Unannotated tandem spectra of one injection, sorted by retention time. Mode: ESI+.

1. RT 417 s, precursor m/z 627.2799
abundant, above 30% of base peak	401.266
less abundant, 5-30%	402.270 / 624.034 / 497.304 / 627.277
low abundance, below 5%	249.006 / 341.054 / 515.314 / 230.993 / 625.041 / 443.280 / 542.010 / 529.313 / 625.331

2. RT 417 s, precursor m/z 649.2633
abundant, above 30% of base peak	649.264
less abundant, 5-30%	184.074 / 515.318 / 270.988
low abundance, below 5%	345.024 / 200.951 / 313.278 / 349.205 / 271.991 / 198.967

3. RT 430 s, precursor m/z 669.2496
abundant, above 30% of base peak	601.263
less abundant, 5-30%	602.267 / 184.074 / 603.263 / 497.311
low abundance, below 5%	345.026 / 200.952 / 667.373 / 313.274

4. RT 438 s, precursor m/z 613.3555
abundant, above 30% of base peak	613.356
less abundant, 5-30%	497.307 / 313.273 / 498.316 / 158.964 / 610.348
low abundance, below 5%	368.352 / 184.074 / 495.290

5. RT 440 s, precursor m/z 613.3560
abundant, above 30% of base peak	613.356 / 497.308
less abundant, 5-30%	498.313
low abundance, below 5%	357.118 / 313.276

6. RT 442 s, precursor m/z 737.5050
abundant, above 30% of base peak	184.074 / 737.502
less abundant, 5-30%	185.077 / 734.573
low abundance, below 5%	125.001 / 735.569 / 601.262 / 669.383 / 613.347

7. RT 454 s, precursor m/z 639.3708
abundant, above 30% of base peak	639.371 / 497.308
less abundant, 5-30%	313.275 / 477.326 / 498.305 / 200.953 / 184.074 / 383.129 / 309.200

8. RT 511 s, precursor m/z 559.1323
abundant, above 30% of base peak	559.132
less abundant, 5-30%	184.889

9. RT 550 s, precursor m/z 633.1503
abundant, above 30% of base peak	633.149
less abundant, 5-30%	145.048
low abundance, below 5%	184.889 / 392.771

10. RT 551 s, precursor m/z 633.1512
abundant, above 30% of base peak	633.151
less abundant, 5-30%	357.073
low abundance, below 5%	284.817 / 184.891 / 225.064 / 223.065

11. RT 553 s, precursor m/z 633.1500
abundant, above 30% of base peak	633.151
low abundance, below 5%	184.889 / 145.048

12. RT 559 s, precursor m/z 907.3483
abundant, above 30% of base peak	907.350
low abundance, below 5%	184.075 / 284.815 / 515.197 / 283.021 / 313.278 / 402.733

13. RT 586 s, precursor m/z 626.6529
abundant, above 30% of base peak	623.029 / 624.035 / 190.903
less abundant, 5-30%	541.007 / 622.031 / 625.040 / 542.011 / 478.992 / 191.905 / 284.815
low abundance, below 5%	414.985 / 457.129 / 455.983

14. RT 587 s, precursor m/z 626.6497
abundant, above 30% of base peak	623.033 / 624.032 / 190.902
less abundant, 5-30%	541.009 / 625.040 / 542.017 / 476.994 / 284.813 / 559.020 / 393.974 / 622.026 / 478.997 / 288.998 / 560.021 / 331.964 / 480.000 / 540.005
low abundance, below 5%	262.833

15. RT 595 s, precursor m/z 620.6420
abundant, above 30% of base peak	540.006 / 477.990 / 558.017
less abundant, 5-30%	475.995 / 393.971 / 455.988 / 413.976 / 415.976 / 331.955 / 541.009 / 351.961 / 457.986 / 289.944 / 559.019
low abundance, below 5%	291.940 / 284.814 / 311.950 / 353.957

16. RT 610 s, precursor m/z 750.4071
abundant, above 30% of base peak	709.383 / 711.381 / 710.384
less abundant, 5-30%	712.384 / 284.816 / 190.904 / 709.311 / 495.292 / 347.095
low abundance, below 5%	184.075

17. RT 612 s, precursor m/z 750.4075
abundant, above 30% of base peak	709.381 / 711.377 / 710.383
less abundant, 5-30%	712.382
low abundance, below 5%	190.904 / 284.816 / 713.395 / 80.948 / 693.345 / 695.338

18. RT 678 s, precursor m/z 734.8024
abundant, above 30% of base peak	226.952
less abundant, 5-30%	158.965 / 362.926 / 90.975 / 294.939
low abundance, below 5%	227.956 / 673.496 / 200.951 / 430.917 / 691.506

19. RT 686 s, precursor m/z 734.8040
abundant, above 30% of base peak	226.952 / 158.965
less abundant, 5-30%	362.928 / 90.976
low abundance, below 5%	227.957 / 294.937 / 430.922

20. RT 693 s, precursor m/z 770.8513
abundant, above 30% of base peak	226.952
less abundant, 5-30%	362.927 / 158.964 / 430.913 / 294.940 / 90.976
low abundance, below 5%	200.954 / 227.955 / 228.958

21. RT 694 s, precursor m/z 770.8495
abundant, above 30% of base peak	226.952
less abundant, 5-30%	158.964 / 362.926 / 430.914 / 294.937 / 227.956
low abundance, below 5%	90.976 / 200.953

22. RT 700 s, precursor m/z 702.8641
abundant, above 30% of base peak	226.952
less abundant, 5-30%	158.964 / 362.927 / 90.976 / 294.939
low abundance, below 5%	430.914 / 227.957 / 200.955

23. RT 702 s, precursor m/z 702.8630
abundant, above 30% of base peak	226.952
less abundant, 5-30%	158.965 / 362.927 / 90.976 / 294.940 / 227.955
low abundance, below 5%	430.920

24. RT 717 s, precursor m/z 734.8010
abundant, above 30% of base peak	226.953
less abundant, 5-30%	158.964 / 362.927 / 90.976 / 430.915
low abundance, below 5%	294.941 / 227.954 / 673.505 / 200.955

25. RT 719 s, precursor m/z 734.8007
abundant, above 30% of base peak	226.952
less abundant, 5-30%	158.964 / 362.927 / 430.915 / 227.956 / 90.976
low abundance, below 5%	294.941 / 691.516 / 673.496

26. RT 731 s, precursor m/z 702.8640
abundant, above 30% of base peak	226.952
less abundant, 5-30%	158.964 / 362.926 / 90.976 / 294.940
low abundance, below 5%	430.915 / 227.957 / 228.959

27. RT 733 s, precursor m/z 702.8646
abundant, above 30% of base peak	226.952
less abundant, 5-30%	158.965 / 362.927 / 90.976 / 430.914
low abundance, below 5%	294.939 / 228.958 / 227.955

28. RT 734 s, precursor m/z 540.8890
abundant, above 30% of base peak	200.952
less abundant, 5-30%	282.281 / 135.005 / 158.965 / 256.263 / 270.984 / 283.284 / 226.951 / 336.924 / 539.316
low abundance, below 5%	176.068

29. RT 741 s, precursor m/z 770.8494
abundant, above 30% of base peak	226.953
less abundant, 5-30%	362.926 / 158.963 / 430.915 / 90.977 / 200.953
low abundance, below 5%	294.940 / 227.957 / 347.096 / 216.924

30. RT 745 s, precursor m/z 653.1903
abundant, above 30% of base peak	653.190 / 347.096
less abundant, 5-30%	226.952 / 200.952 / 158.964 / 329.084
low abundance, below 5%	336.928 / 348.106 / 174.955 / 378.918 / 447.165 / 310.930 / 310.837 / 491.140 / 242.940 / 90.976 / 184.887 / 252.876

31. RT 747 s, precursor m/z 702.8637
abundant, above 30% of base peak	226.952
less abundant, 5-30%	158.965 / 362.928 / 430.916 / 90.976
low abundance, below 5%	294.939 / 227.954

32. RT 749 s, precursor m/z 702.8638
abundant, above 30% of base peak	226.952
less abundant, 5-30%	158.965 / 362.927 / 430.915 / 90.976 / 294.939
low abundance, below 5%	227.956

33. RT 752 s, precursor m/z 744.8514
abundant, above 30% of base peak	200.953 / 336.927
less abundant, 5-30%	226.954 / 158.965 / 404.919 / 90.976 / 280.897
low abundance, below 5%	282.890 / 406.845 / 268.939 / 404.838 / 472.827 / 470.801 / 472.899

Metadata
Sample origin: Kyphosus vaigiensis
Instrument: maXis
Preparation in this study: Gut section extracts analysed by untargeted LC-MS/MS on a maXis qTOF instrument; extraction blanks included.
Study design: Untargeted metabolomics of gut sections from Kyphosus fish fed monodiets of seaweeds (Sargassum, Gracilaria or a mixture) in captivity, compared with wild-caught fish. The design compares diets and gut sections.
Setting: farmed
Treatment: Gracilaria diet
Material: stomach
Dataset: Kyphosid gut samples from Kona monodiet trials Feb 2020
